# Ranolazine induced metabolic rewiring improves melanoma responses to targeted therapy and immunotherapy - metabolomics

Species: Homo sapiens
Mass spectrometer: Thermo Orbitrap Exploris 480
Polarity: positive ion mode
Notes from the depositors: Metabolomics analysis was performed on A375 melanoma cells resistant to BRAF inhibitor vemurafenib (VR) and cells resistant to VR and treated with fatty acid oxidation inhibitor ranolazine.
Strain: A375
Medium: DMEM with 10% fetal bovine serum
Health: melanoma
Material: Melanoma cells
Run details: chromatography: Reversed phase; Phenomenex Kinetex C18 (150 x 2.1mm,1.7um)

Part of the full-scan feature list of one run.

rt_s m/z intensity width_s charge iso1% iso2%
1 141.959 4.1e6 1 - - -
1 110.020 3.9e6 1 - - -
1 113.964 2.9e6 1 - - -
1 448.291 2.1e6 2 - - -
1 144.982 9.2e5 1 - - -
2 98.512 3.8e7 1 - - -
2 141.959 1.5e7 2 1 3 1
2 182.985 1.4e7 4 - - -
2 110.020 1.1e7 4 - - -
2 113.964 1.1e7 2 1 3 -
2 112.528 3.2e6 5 - - -
2 159.969 2.9e6 5 1 3 -
2 287.889 2.6e6 2 1 4 -
2 88.509 2.4e6 5 - - -
2 118.528 1.9e6 1 - - -
2 68.993 1.7e6 1 - - -
2 98.014 1.1e6 2 - - -
2 154.990 4.1e6 5 1 5 -
2 97.515 2.3e6 3 1 5 -
2 87.004 2.0e6 3 - - -
2 98.512 3.7e7 1 - - -
2 89.507 3.7e7 1 - - -
2 118.528 1.7e6 4 - - -
3 89.507 3.9e7 4 - - -
3 99.014 2.3e6 2 - - -
3 113.964 7.5e6 2 - - -
4 184.986 9.4e5 2 - - -
5 89.507 2.2e7 1 - - -
5 99.014 1.5e6 2 - - -
5 89.507 2.0e7 2 - - -
6 89.507 1.6e7 5 - - -
7 98.512 1.5e7 3 - - -
10 98.512 8.1e6 4 - - -
11 89.507 7.6e6 2 - - -
14 159.113 1.5e6 18 - - -
15 89.507 5.2e6 3 - - -
15 90.526 2.2e6 24 - - -
18 98.512 4.6e6 3 - - -
18 89.507 4.6e6 3 - - -
18 99.512 1.2e6 7 - - -
